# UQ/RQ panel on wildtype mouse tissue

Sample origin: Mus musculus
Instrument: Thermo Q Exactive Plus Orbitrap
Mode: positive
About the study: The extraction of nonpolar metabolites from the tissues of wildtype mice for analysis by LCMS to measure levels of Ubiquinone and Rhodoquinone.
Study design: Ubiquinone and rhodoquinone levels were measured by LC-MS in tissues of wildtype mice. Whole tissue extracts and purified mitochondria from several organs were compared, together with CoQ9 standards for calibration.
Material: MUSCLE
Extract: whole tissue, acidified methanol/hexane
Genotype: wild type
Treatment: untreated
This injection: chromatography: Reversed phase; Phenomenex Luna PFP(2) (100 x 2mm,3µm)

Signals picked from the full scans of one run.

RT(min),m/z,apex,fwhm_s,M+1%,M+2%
5.25,815.653,2.8e4,5,-,-
5.25,960.712,2.5e4,9,-,-
5.25,727.470,2.5e4,7,-,-
5.26,864.765,3.2e4,15,-,-
5.26,830.622,2.5e4,5,-,-
5.26,831.622,2.4e4,17,56,-
5.27,903.653,5.6e4,15,-,-
5.27,659.530,3.7e4,7,-,-
5.27,811.582,3.5e4,4,-,-
5.27,662.439,3.0e4,26,-,-
5.27,644.611,2.7e4,7,28,-
5.27,849.595,2.7e4,18,-,-
5.27,877.754,2.4e4,9,-,-
5.27,703.528,2.4e4,9,-,-
5.28,906.644,5.6e4,7,-,-
5.28,945.730,5.3e4,21,-,-
5.28,902.679,3.9e4,8,-,-
5.28,667.398,2.6e4,5,-,-
5.30,855.625,5.4e4,11,72,-
5.30,844.726,4.0e4,10,-,-
5.30,837.587,3.9e4,4,-,-
5.30,788.607,3.6e4,18,-,-
5.30,789.622,3.5e4,9,-,-
5.30,900.665,3.1e4,10,-,-
5.30,977.717,2.8e4,7,-,-
5.30,797.646,2.4e4,14,-,-
5.30,838.749,2.3e4,7,-,-
5.30,660.507,2.2e4,8,-,-
5.32,757.579,3.5e4,27,-,-
5.32,930.699,3.2e4,6,-,-
5.32,743.415,2.6e4,18,-,-
5.32,614.491,2.1e4,10,-,-
5.33,957.706,4.0e4,25,-,-
5.33,873.752,2.9e4,15,-,-
5.33,743.436,2.8e4,47,-,-
5.33,672.532,2.7e4,6,-,-
5.33,721.485,2.7e4,7,-,-
5.33,609.357,2.6e4,9,-,-
5.33,812.639,2.4e4,3,-,-
5.34,932.677,5.6e4,6,-,-
5.34,947.702,5.2e4,7,-,-
5.34,785.585,5.0e4,4,52,-
5.34,950.675,4.4e4,6,-,-
5.34,967.677,4.2e4,12,-,-
5.34,969.754,3.9e4,5,-,-
5.34,675.497,3.8e4,3,-,-
5.34,818.476,3.8e4,7,-,-
5.34,683.433,3.5e4,12,-,-
5.34,874.801,3.5e4,19,-,-
5.34,634.645,3.5e4,40,40,-
5.34,629.619,3.4e4,13,-,-
5.34,880.629,3.2e4,18,-,-
5.34,855.746,2.8e4,9,56,-
5.34,977.702,2.6e4,7,-,-
5.34,810.548,2.5e4,23,-,-
5.34,777.570,2.5e4,12,-,-
5.34,979.705,2.4e4,7,-,-
5.34,603.449,2.4e4,7,-,-
5.34,970.728,2.3e4,7,-,-
5.34,846.628,2.3e4,20,-,-
5.34,769.606,2.3e4,7,-,-
5.35,946.729,3.0e4,6,-,-
5.35,715.444,2.3e4,10,-,-
5.35,762.566,2.2e4,9,-,-
5.35,743.569,2.1e4,8,-,-
5.35,828.607,2.0e4,4,-,-
5.36,813.627,3.8e4,4,-,-
5.36,761.589,2.9e4,9,-,-
5.36,904.664,2.5e4,6,-,-
5.36,962.730,2.5e4,10,-,-
5.37,963.711,4.1e4,18,-,-
5.37,860.736,3.4e4,3,-,-
5.37,796.669,3.3e4,15,-,-
5.37,900.686,2.6e4,3,-,-
5.37,751.505,2.3e4,3,-,-
5.37,726.588,2.1e4,17,-,-
5.41,916.788,5.6e4,10,-,-
5.41,836.746,3.3e4,9,52,-
5.41,874.778,3.1e4,3,-,-
5.41,786.588,2.6e4,4,-,-
5.41,979.697,2.2e4,18,-,-
5.41,784.584,2.0e4,5,-,-
5.42,994.799,2.6e4,4,-,-
5.42,727.467,2.6e4,9,-,-
5.42,775.446,2.1e4,7,-,-
5.42,666.683,2.0e4,2,-,-
5.43,973.732,4.5e4,9,67,63
5.44,737.554,3.9e4,9,-,-
5.44,970.760,2.7e4,7,83,92
5.44,674.505,2.4e4,6,-,-
5.45,889.773,4.8e4,6,-,-
5.46,659.531,3.0e4,4,-,-
5.46,623.371,2.8e4,7,-,-
5.47,863.612,5.5e4,7,-,-
5.47,811.564,3.7e4,7,-,-
5.47,796.646,2.7e4,4,-,-
5.47,831.640,2.2e4,4,65,-
5.47,853.733,2.1e4,12,-,-
5.48,703.522,2.2e4,9,-,-
5.48,746.555,2.2e4,6,-,-
5.49,955.721,3.7e4,7,75,-
5.49,860.709,2.8e4,16,-,-
5.49,691.487,2.7e4,6,-,-
5.49,716.550,2.3e4,9,-,-
5.49,750.522,2.3e4,17,-,-
5.49,804.617,2.2e4,5,-,-
5.50,731.418,5.0e4,7,-,-
5.50,961.714,4.0e4,35,55,-
5.50,955.733,3.9e4,11,72,-
5.50,861.632,3.8e4,37,-,-
5.50,853.586,3.4e4,10,-,-
5.50,977.713,3.4e4,14,57,-
5.50,930.680,3.4e4,8,-,-
5.50,659.515,3.4e4,4,-,-
5.50,683.448,3.3e4,18,-,-
5.50,691.494,3.0e4,28,-,-
5.50,878.771,3.0e4,7,-,-
5.50,755.565,3.0e4,18,-,-
5.50,851.573,2.9e4,2,-,-
5.50,993.686,2.9e4,10,49,-
5.50,733.546,2.7e4,5,64,-
5.50,666.462,2.7e4,12,-,-
5.50,830.623,2.6e4,10,-,-
5.50,723.485,2.6e4,12,-,-
5.50,716.560,2.5e4,26,-,-
5.50,964.725,2.5e4,4,-,-
5.50,960.708,2.3e4,8,-,-
5.50,879.757,2.3e4,12,-,-
5.50,821.606,2.2e4,6,-,-
5.50,715.435,2.1e4,9,-,-
5.50,807.557,2.1e4,20,-,-
5.50,802.491,2.0e4,8,-,-
5.51,671.469,4.3e4,15,-,-
5.51,840.691,4.2e4,7,-,-
5.51,786.602,3.0e4,13,-,-
5.51,993.700,2.9e4,16,49,-
5.51,761.587,2.7e4,18,-,-
5.51,800.578,2.6e4,6,-,-
5.51,904.792,2.4e4,5,-,-
5.52,874.781,2.7e4,3,43,79
5.52,972.760,2.7e4,17,-,-
5.52,948.685,2.5e4,8,-,-
5.54,648.480,2.9e4,6,-,-
5.55,675.499,4.3e4,12,-,-
5.55,687.401,4.0e4,6,-,-
5.55,817.610,3.6e4,9,-,-
5.55,635.428,3.3e4,9,-,-
5.55,880.634,2.9e4,14,-,-
5.55,851.592,2.8e4,4,-,-
5.55,821.659,2.7e4,4,-,-
5.55,861.627,2.6e4,5,-,-
5.55,818.599,2.3e4,9,-,-
5.55,767.521,2.2e4,6,-,-
5.55,602.608,2.1e4,3,-,-
5.56,833.589,5.4e4,6,48,-
5.56,932.670,5.1e4,20,-,-
5.56,812.654,4.7e4,7,-,-
5.56,903.648,4.3e4,6,-,-
5.56,877.748,4.3e4,4,-,-
5.56,785.595,4.0e4,10,-,-
5.56,838.640,3.9e4,9,-,-
5.56,815.657,3.5e4,20,-,-
5.56,749.533,2.3e4,6,-,-
5.56,683.378,2.2e4,4,-,-
5.57,962.710,2.3e4,10,-,-
5.57,614.486,2.1e4,18,-,-
5.58,957.686,2.9e4,4,57,-
5.58,851.722,2.6e4,14,-,-
5.59,774.435,5.0e4,12,-,-
5.59,970.787,4.1e4,8,90,-
5.59,847.665,4.0e4,6,-,-
5.59,878.756,2.4e4,12,-,-
5.60,874.677,4.8e4,4,-,-
5.60,844.741,2.7e4,6,-,-
5.60,800.562,2.6e4,6,-,-
5.60,851.742,2.2e4,5,-,-
5.61,991.716,4.5e4,7,72,-
5.61,975.745,4.1e4,14,60,-
5.61,688.527,3.6e4,191,-,-
5.61,723.495,2.8e4,7,-,-
5.61,769.609,2.7e4,22,-,-
5.61,743.416,2.5e4,6,-,-
5.62,811.594,4.2e4,12,-,-
5.62,658.515,3.3e4,5,-,-
5.62,853.606,3.0e4,9,-,-
5.62,789.602,2.7e4,26,-,-
5.62,745.531,2.5e4,5,-,-
5.62,880.744,2.4e4,7,-,-
5.62,744.588,2.0e4,6,-,-
5.63,622.434,2.5e4,6,-,-
5.63,825.561,2.3e4,7,-,-
5.63,749.525,2.2e4,4,-,-
5.64,944.728,4.1e4,5,-,-
5.66,731.411,4.2e4,66,-,-
5.66,846.758,2.1e4,18,-,-
5.67,864.618,4.6e4,15,-,-
5.67,796.537,4.6e4,50,-,-
5.67,969.717,4.4e4,7,-,-
5.67,753.500,4.4e4,30,-,-
5.67,955.720,4.2e4,7,-,-
5.67,959.714,3.8e4,5,-,-
5.67,847.632,3.4e4,4,-,-
5.67,902.679,3.3e4,7,-,-
5.67,667.401,3.2e4,23,-,-
5.67,817.588,3.1e4,5,-,-
5.67,775.430,2.9e4,36,-,-
5.67,758.577,2.8e4,19,-,-
5.67,809.565,2.8e4,4,-,-
5.67,874.785,2.7e4,15,-,-
5.67,622.447,2.6e4,10,-,-
5.67,603.447,2.5e4,51,-,-
5.67,746.547,2.5e4,12,-,-
5.68,788.612,3.9e4,63,-,-
5.68,829.623,3.8e4,22,60,-
5.68,916.813,3.3e4,6,-,-
5.69,689.511,2.4e4,10,-,-
5.69,877.748,2.2e4,4,-,-
5.70,818.475,3.8e4,4,-,-
5.70,963.733,3.6e4,15,-,-
5.70,827.594,3.5e4,35,-,-
5.70,930.690,3.4e4,4,-,-
5.70,661.445,3.3e4,7,-,-
5.70,823.575,2.9e4,6,-,-
5.70,796.648,2.8e4,3,81,-
5.70,705.514,2.8e4,14,-,-
5.70,723.479,2.6e4,7,48,-
5.70,877.617,2.4e4,8,-,-
5.70,964.722,2.1e4,8,-,-
5.70,832.633,2.1e4,16,-,-
5.70,854.733,2.1e4,7,-,-
5.71,817.614,2.9e4,4,-,-
5.71,810.561,2.3e4,6,-,-
5.71,665.578,2.1e4,8,-,-
5.73,965.718,3.5e4,7,-,-
5.73,602.613,2.1e4,10,-,-
5.73,617.500,2.1e4,38,-,-
5.74,648.473,3.6e4,11,-,-
5.75,945.723,4.9e4,5,-,-
5.75,864.767,3.5e4,8,-,-
5.75,659.531,3.4e4,33,-,-
5.76,657.512,4.7e4,122,-,-
5.76,902.706,3.9e4,3,-,-
5.76,635.420,3.2e4,8,49,-
5.76,689.491,2.4e4,4,-,-
5.76,765.515,2.2e4,16,-,-
5.76,853.735,2.1e4,6,-,-
5.76,762.571,2.1e4,13,-,-
5.77,799.580,5.5e4,4,-,-
5.77,683.447,3.8e4,7,-,-
5.77,675.495,3.7e4,16,-,-
5.78,737.536,2.5e4,5,-,-
5.78,703.517,2.2e4,6,-,-
5.78,972.745,2.1e4,7,-,-
5.79,675.501,5.3e4,11,-,-
5.79,787.587,5.1e4,7,-,-
5.79,813.610,5.0e4,4,-,-
5.79,818.451,5.0e4,17,-,-
5.79,959.706,4.8e4,23,-,-
5.79,629.618,4.6e4,55,-,-
5.79,837.582,4.6e4,5,-,-
5.79,797.547,4.2e4,57,-,-
5.79,825.587,4.1e4,11,-,-
5.79,792.547,3.8e4,5,-,-
5.79,845.626,3.5e4,7,-,-
5.79,846.622,3.4e4,9,-,-
5.79,810.541,3.2e4,12,-,-
5.79,853.584,3.1e4,11,-,-
5.79,721.491,3.1e4,13,-,-
5.79,809.546,3.1e4,6,-,-
5.79,977.725,3.0e4,4,-,-
5.79,758.599,3.0e4,12,-,-
5.79,796.645,2.9e4,11,-,-
5.79,817.589,2.9e4,9,-,-
5.79,849.596,2.8e4,8,-,-
5.79,851.582,2.7e4,19,-,-
5.79,751.500,2.7e4,36,-,-
5.79,749.533,2.7e4,47,-,-
5.79,794.594,2.6e4,4,-,-
5.79,662.444,2.5e4,28,-,-
5.79,995.691,2.5e4,20,-,-
5.79,805.583,2.4e4,10,-,-
5.79,746.562,2.4e4,7,-,-
5.79,735.513,2.3e4,30,-,-
5.79,784.616,2.3e4,14,-,-
5.79,828.599,2.2e4,4,-,-
5.79,704.512,2.2e4,33,-,-
5.79,651.444,2.1e4,17,-,-
5.80,679.471,4.5e4,30,-,-
5.80,983.677,2.7e4,6,-,-
5.80,993.721,2.7e4,7,71,-
5.80,674.508,2.5e4,8,-,-
5.80,723.503,2.1e4,4,-,-
5.82,873.692,3.3e4,3,-,-
5.85,957.699,3.9e4,16,65,-
5.85,833.422,2.6e4,10,-,-
5.85,737.511,2.6e4,3,-,-
5.85,695.454,2.1e4,4,-,-
5.86,890.648,5.5e4,5,-,-
5.86,813.625,4.7e4,18,-,-
5.86,930.681,4.5e4,13,-,-
5.86,671.469,4.3e4,15,-,-
5.86,879.619,4.3e4,3,-,-
5.86,785.584,4.1e4,16,-,-
5.86,963.725,3.6e4,17,-,-
5.86,622.414,3.1e4,9,-,-
5.86,960.709,3.1e4,9,-,-
5.86,800.575,3.0e4,22,-,-
5.86,956.730,2.9e4,24,-,-
5.86,766.520,2.9e4,2,70,-
5.86,812.642,2.4e4,22,-,-
5.86,761.585,2.1e4,6,-,-
5.87,616.591,4.5e4,6,-,-
5.87,755.565,3.2e4,18,-,-
5.87,707.470,2.8e4,10,-,-
5.87,758.598,2.7e4,6,-,-
5.87,687.520,2.4e4,31,-,-
5.90,851.725,4.6e4,8,-,-
5.90,648.422,3.4e4,5,-,-
5.90,674.417,3.1e4,4,-,-
5.90,827.711,2.1e4,12,-,-
5.90,723.499,2.1e4,9,-,-
5.91,818.723,5.5e4,5,54,-
5.91,959.690,5.1e4,8,73,-
5.91,600.494,2.6e4,6,-,-
5.91,962.704,2.3e4,15,-,-
5.92,853.723,5.2e4,12,-,-
5.92,860.686,2.3e4,6,-,-
5.94,639.411,3.7e4,32,-,-
5.94,900.777,2.6e4,12,-,-
5.94,721.487,2.3e4,6,-,-
5.95,787.589,5.4e4,65,-,-
5.95,879.745,5.1e4,11,79,-
5.95,961.704,5.1e4,18,-,-
5.95,930.701,5.1e4,15,-,-
5.95,879.620,5.0e4,9,-,-
5.95,803.610,4.8e4,84,-,-
5.95,623.377,4.6e4,40,-,-
5.95,797.648,4.5e4,6,-,-
5.95,661.438,4.4e4,9,-,-
5.95,658.507,4.4e4,22,-,-
5.95,758.468,4.3e4,22,-,-
5.95,888.747,4.1e4,6,-,-
5.95,769.606,3.9e4,20,-,-
5.95,837.570,3.8e4,6,-,-
5.95,833.422,3.6e4,10,-,-
5.95,853.599,3.6e4,6,-,-
5.95,965.716,3.6e4,4,-,-
5.95,827.579,3.6e4,9,59,-
5.95,968.706,3.5e4,6,-,-
5.95,707.477,3.4e4,14,-,-
5.95,667.395,3.3e4,10,-,-
5.95,609.353,3.3e4,39,-,-
5.95,635.422,3.2e4,7,-,-
5.95,662.446,3.2e4,9,-,-
5.95,820.609,3.2e4,4,-,-
5.95,705.500,3.2e4,8,-,-
5.95,737.496,3.1e4,3,35,-
5.95,845.612,3.1e4,7,-,-
5.95,748.535,3.1e4,55,-,-
5.95,745.523,3.0e4,7,-,-
5.95,796.668,3.0e4,11,-,-
5.95,733.553,2.8e4,60,-,-
5.95,758.578,2.7e4,16,-,-
5.95,729.528,2.7e4,101,-,-
5.95,646.456,2.5e4,17,-,-
5.95,830.624,2.4e4,15,-,-
5.95,704.522,2.4e4,21,-,-
5.95,890.782,2.3e4,9,-,-
5.95,818.591,2.3e4,17,-,-
5.95,653.380,2.2e4,7,-,-
5.95,794.615,2.2e4,6,-,-
5.95,706.489,2.2e4,20,-,-
5.95,792.716,2.1e4,5,-,-
5.95,810.565,2.1e4,6,-,-
5.96,771.623,4.0e4,11,-,-
5.96,798.676,3.6e4,17,-,-
5.96,829.604,3.6e4,6,-,-
5.96,825.571,3.0e4,8,-,-
5.96,683.446,2.9e4,8,-,-
5.96,786.594,2.6e4,5,-,-
5.96,629.605,2.5e4,7,-,-
5.96,761.575,2.4e4,7,-,-
5.96,848.631,2.0e4,23,-,-
5.97,837.586,3.7e4,10,-,-
5.97,633.432,2.3e4,10,-,-
5.98,854.725,2.7e4,12,-,-
6.00,900.687,2.6e4,8,-,-
6.00,789.607,2.4e4,9,-,-
6.00,622.432,2.1e4,7,-,-
6.02,600.475,2.0e4,4,-,-
6.03,916.688,4.6e4,4,-,-
6.03,727.463,3.1e4,41,43,-
6.03,828.593,2.4e4,9,-,-
6.03,674.509,2.1e4,4,-,-
6.03,809.563,2.1e4,7,-,-
6.04,679.469,3.7e4,14,-,-
6.04,818.474,3.5e4,6,-,-
6.04,949.634,3.2e4,4,-,-
6.04,726.459,2.9e4,55,-,-
6.04,972.734,2.7e4,9,-,-
